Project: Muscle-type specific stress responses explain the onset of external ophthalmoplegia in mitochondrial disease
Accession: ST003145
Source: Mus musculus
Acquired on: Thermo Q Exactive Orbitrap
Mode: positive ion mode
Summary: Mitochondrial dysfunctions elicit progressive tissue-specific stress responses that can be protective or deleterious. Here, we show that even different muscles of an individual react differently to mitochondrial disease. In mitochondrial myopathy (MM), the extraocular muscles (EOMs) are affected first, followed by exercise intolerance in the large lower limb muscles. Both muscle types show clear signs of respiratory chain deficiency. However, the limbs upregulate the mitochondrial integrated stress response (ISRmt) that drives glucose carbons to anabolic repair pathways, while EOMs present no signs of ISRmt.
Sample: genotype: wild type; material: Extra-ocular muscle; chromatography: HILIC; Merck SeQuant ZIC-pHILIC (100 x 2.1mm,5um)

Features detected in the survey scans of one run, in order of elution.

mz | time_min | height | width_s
270.191 | 2.58 | 9.1e5 | 19
280.167 | 2.58 | 8.6e5 | 13
343.186 | 2.58 | 8.4e5 | 12
257.138 | 2.58 | 5.0e5 | 35
121.101 | 2.58 | 4.2e5 | 46
210.185 | 2.58 | 3.4e5 | 12
198.121 | 2.58 | 3.1e5 | 14
281.196 | 2.58 | 2.8e5 | 7
217.107 | 2.60 | 1.8e6 | 33
237.170 | 2.60 | 1.5e6 | 16
288.290 | 2.60 | 1.4e6 | 34
227.212 | 2.60 | 6.8e5 | 16
149.117 | 2.60 | 6.3e5 | 23
193.122 | 2.60 | 5.4e5 | 35
172.170 | 2.60 | 5.0e5 | 20
256.263 | 2.60 | 4.7e5 | 36
195.102 | 2.60 | 4.4e5 | 28
257.222 | 2.60 | 4.4e5 | 13
208.133 | 2.60 | 3.9e5 | 33
275.149 | 2.60 | 3.6e5 | 24
347.290 | 2.60 | 3.5e5 | 15
221.190 | 2.60 | 3.2e5 | 26
232.154 | 2.62 | 1.5e6 | 17
139.075 | 2.62 | 1.2e6 | 29
165.127 | 2.62 | 1.0e6 | 22
200.164 | 2.62 | 9.2e5 | 22
186.149 | 2.62 | 6.6e5 | 34
181.086 | 2.62 | 5.9e5 | 34
343.259 | 2.62 | 4.4e5 | 12
237.133 | 2.62 | 4.3e5 | 22
477.310 | 2.62 | 4.0e5 | 9
222.133 | 2.62 | 3.9e5 | 31
97.065 | 2.62 | 3.7e5 | 33
534.312 | 2.62 | 3.2e5 | 12
261.133 | 2.62 | 3.1e5 | 27
157.086 | 2.63 | 1.7e6 | 24
207.102 | 2.63 | 1.3e6 | 20
254.160 | 2.63 | 1.2e6 | 16
171.149 | 2.63 | 1.1e6 | 23
252.144 | 2.63 | 9.4e5 | 22
